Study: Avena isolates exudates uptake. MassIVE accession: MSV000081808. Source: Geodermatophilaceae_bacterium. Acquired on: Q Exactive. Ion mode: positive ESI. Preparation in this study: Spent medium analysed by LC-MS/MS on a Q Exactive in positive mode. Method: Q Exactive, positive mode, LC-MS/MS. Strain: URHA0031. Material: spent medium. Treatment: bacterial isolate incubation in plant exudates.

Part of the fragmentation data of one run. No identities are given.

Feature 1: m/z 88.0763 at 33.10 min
High (50-100%)	88.0765
Mid (10-50%)	72.0817	70.0661
Low (0-10%)	72.0453

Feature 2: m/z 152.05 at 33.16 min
High (50-100%)	152.0477
Mid (10-50%)	59.0740	58.0662
Low (0-10%)	69.9838	57.0727	50.9976

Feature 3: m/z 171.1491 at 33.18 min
High (50-100%)	171.1495	89.0717	72.0453
Mid (10-50%)	83.0864

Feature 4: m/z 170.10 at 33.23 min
High (50-100%)	170.0970	89.0718	72.0454
Low (0-10%)	88.8769

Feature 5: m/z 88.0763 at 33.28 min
High (50-100%)	88.0765
Mid (10-50%)	72.0817	70.0661
Low (0-10%)	72.0455

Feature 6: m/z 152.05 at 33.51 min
High (50-100%)	152.0476
Mid (10-50%)	59.0740	58.0662
Low (0-10%)	137.3084	74.1508	69.3112	69.2588	59.5964	55.3898

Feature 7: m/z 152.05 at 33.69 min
High (50-100%)	152.0478
Mid (10-50%)	59.0740	58.0662
Low (0-10%)	138.0315	66.0761

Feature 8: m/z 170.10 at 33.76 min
High (50-100%)	170.0968	89.0717
Mid (10-50%)	72.0452
Low (0-10%)	83.0864	65.9101

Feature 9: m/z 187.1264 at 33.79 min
High (50-100%)	88.0224
Mid (10-50%)	187.1268	83.0866
Low (0-10%)	164.0220	163.0189

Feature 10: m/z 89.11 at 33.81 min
High (50-100%)	72.0817	72.0454	70.0661
Low (0-10%)	71.0693

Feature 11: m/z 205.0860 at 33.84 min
High (50-100%)	149.0237
Mid (10-50%)	116.0536	57.0709
Low (0-10%)	164.8340

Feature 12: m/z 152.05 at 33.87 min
High (50-100%)	152.0477
Mid (10-50%)	59.0740	58.0662
Low (0-10%)	134.0614

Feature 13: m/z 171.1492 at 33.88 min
High (50-100%)	171.1496	89.0717	72.0453
Low (0-10%)	83.0864

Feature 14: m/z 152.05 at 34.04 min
High (50-100%)	152.0476
Mid (10-50%)	59.0738	58.0661
Low (0-10%)	95.0488	70.0264	51.9874

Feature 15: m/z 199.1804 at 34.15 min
High (50-100%)	74.0973
Mid (10-50%)	199.1806	111.1176	100.0765	69.0708
Low (0-10%)	175.9855	95.0606	59.8877

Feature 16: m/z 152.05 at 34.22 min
High (50-100%)	152.0476
Mid (10-50%)	59.0741	58.0662
Low (0-10%)	86.9564

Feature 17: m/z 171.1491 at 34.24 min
High (50-100%)	171.1498	89.0717	72.0453
Low (0-10%)	83.0863

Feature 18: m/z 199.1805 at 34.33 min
High (50-100%)	74.0973
Mid (10-50%)	199.1811	100.0764	69.0708
Low (0-10%)	181.0098	119.1181	111.1176	70.0430

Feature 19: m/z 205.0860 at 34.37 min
High (50-100%)	149.0238
Mid (10-50%)	116.0538	57.0709
Low (0-10%)	146.2198	123.2773	90.3082	84.3225	59.3913

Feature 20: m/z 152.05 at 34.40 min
High (50-100%)	152.0476
Mid (10-50%)	59.0740	58.0662
Low (0-10%)	80.0047

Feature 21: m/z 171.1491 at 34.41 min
High (50-100%)	171.1495	89.0717	72.0453
Mid (10-50%)	83.0865
Low (0-10%)	154.9904

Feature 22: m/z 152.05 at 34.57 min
High (50-100%)	152.0477
Mid (10-50%)	59.0740	58.0662
Low (0-10%)	149.8418	74.9008

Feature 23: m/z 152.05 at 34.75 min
High (50-100%)	152.0476	59.0740
Mid (10-50%)	58.0661
Low (0-10%)	93.0706	58.9234

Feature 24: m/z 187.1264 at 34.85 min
High (50-100%)	88.0223
Mid (10-50%)	187.1273	83.0865
Low (0-10%)	181.0292

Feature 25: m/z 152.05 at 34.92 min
High (50-100%)	152.0476
Mid (10-50%)	59.0741	58.0661
Low (0-10%)	50.9620

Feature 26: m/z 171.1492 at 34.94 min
High (50-100%)	171.1495	89.0718	72.0454
Low (0-10%)	83.0863

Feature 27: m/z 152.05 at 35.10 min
High (50-100%)	152.0477
Mid (10-50%)	59.0740	58.0662
Low (0-10%)	88.8023	79.7486	79.6679	74.7061	73.2942	64.7028	58.2119	57.5326	53.5102

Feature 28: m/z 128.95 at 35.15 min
High (50-100%)	62.9828
Mid (10-50%)	83.0864	78.9279	55.0554

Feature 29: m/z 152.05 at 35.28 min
High (50-100%)	152.0478
Mid (10-50%)	59.0740	58.0662
Low (0-10%)	86.9396	52.9483

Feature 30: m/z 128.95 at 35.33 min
High (50-100%)	62.9828
Mid (10-50%)	55.0553	50.0659

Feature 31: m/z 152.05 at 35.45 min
High (50-100%)	152.0478
Mid (10-50%)	59.0740	58.0662
Low (0-10%)	69.9956

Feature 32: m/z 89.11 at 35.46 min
High (50-100%)	72.0817	72.0453	70.0661
Low (0-10%)	71.0696

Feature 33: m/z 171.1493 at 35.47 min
High (50-100%)	171.1495	89.0718	72.0454
Low (0-10%)	83.0863	65.0477

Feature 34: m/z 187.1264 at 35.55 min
High (50-100%)	88.0224
Mid (10-50%)	187.1267	83.0864
Low (0-10%)	103.0438	87.0305

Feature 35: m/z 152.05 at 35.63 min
High (50-100%)	152.0477
Mid (10-50%)	59.0740	58.0662
Low (0-10%)	57.0042

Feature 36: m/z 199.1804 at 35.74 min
High (50-100%)	74.0973
Mid (10-50%)	100.0764	69.0708
Low (0-10%)	199.1815	175.9847	111.1177	65.9241

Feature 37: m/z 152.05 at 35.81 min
High (50-100%)	152.0479
Mid (10-50%)	59.0740	58.0662
Low (0-10%)	83.0498	82.9924	70.0054

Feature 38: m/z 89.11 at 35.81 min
High (50-100%)	72.0817	72.0453	70.0661
Low (0-10%)	71.0694

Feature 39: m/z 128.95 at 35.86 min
High (50-100%)	128.9539
Mid (10-50%)	62.9827	55.0553

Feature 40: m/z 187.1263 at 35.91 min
High (50-100%)	88.0223
Mid (10-50%)	187.1263	83.0864
Low (0-10%)	138.9578

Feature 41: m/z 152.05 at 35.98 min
High (50-100%)	152.0475	59.0740
Mid (10-50%)	58.0662
Low (0-10%)	95.8655

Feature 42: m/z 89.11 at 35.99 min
High (50-100%)	72.0817	72.0453	70.0661
Low (0-10%)	71.0692

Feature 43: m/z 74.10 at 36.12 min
High (50-100%)	74.0973
Low (0-10%)	63.7852	56.4821

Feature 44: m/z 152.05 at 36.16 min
High (50-100%)	152.0476
Mid (10-50%)	59.0741	58.0662
Low (0-10%)	50.0206

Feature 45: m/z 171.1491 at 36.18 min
High (50-100%)	171.1495	89.0717	72.0453
Low (0-10%)	95.9159	83.0863

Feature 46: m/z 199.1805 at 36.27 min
High (50-100%)	74.0974
Mid (10-50%)	100.0765	69.0707
Low (0-10%)	199.1811	175.9853	111.1173	83.0863

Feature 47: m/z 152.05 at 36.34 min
High (50-100%)	152.0478
Mid (10-50%)	59.0740	58.0662
Low (0-10%)	150.0984	136.9537

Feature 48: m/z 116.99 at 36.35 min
High (50-100%)	98.9760	88.0765	70.0660	59.0739	58.0662
Mid (10-50%)	116.9866	56.9659

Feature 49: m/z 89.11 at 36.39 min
High (50-100%)	72.0817	72.0454	70.0661
Low (0-10%)	71.0694

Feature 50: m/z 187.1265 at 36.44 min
High (50-100%)	88.0224
Mid (10-50%)	187.1266	83.0864
Low (0-10%)	100.0101	94.9294

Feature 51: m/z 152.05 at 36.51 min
High (50-100%)	152.0477	59.0740
Mid (10-50%)	58.0662
Low (0-10%)	149.3188	120.5116	100.5053	75.3482	65.7817	56.7305	55.8051	54.6284	50.1963

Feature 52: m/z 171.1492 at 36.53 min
High (50-100%)	171.1497	89.0717
Mid (10-50%)	72.0453
Low (0-10%)	83.0861	70.0106

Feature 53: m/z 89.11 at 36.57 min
High (50-100%)	72.0818	72.0454	70.0661
Low (0-10%)	71.0694

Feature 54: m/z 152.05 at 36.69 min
High (50-100%)	152.0479
Mid (10-50%)	59.0741	58.0662
Low (0-10%)	128.0513	108.9497

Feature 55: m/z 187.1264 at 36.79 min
High (50-100%)	88.0223
Mid (10-50%)	187.1270	83.0863
Low (0-10%)	97.9282

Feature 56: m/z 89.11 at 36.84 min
High (50-100%)	72.0818	72.0453	70.0661
Low (0-10%)	71.0693

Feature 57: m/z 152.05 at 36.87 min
High (50-100%)	152.0475
Mid (10-50%)	59.0740	58.0662
Low (0-10%)	148.0864	146.8134

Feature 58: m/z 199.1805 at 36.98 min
High (50-100%)	74.0974
Mid (10-50%)	199.1810	111.1176	100.0764	69.0709
Low (0-10%)	97.9195	55.0552

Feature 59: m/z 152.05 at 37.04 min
High (50-100%)	152.0478
Mid (10-50%)	59.0741	58.0662
Low (0-10%)	102.0637

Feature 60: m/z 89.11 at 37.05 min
High (50-100%)	72.0817	72.0454	70.0661
Low (0-10%)	71.0693
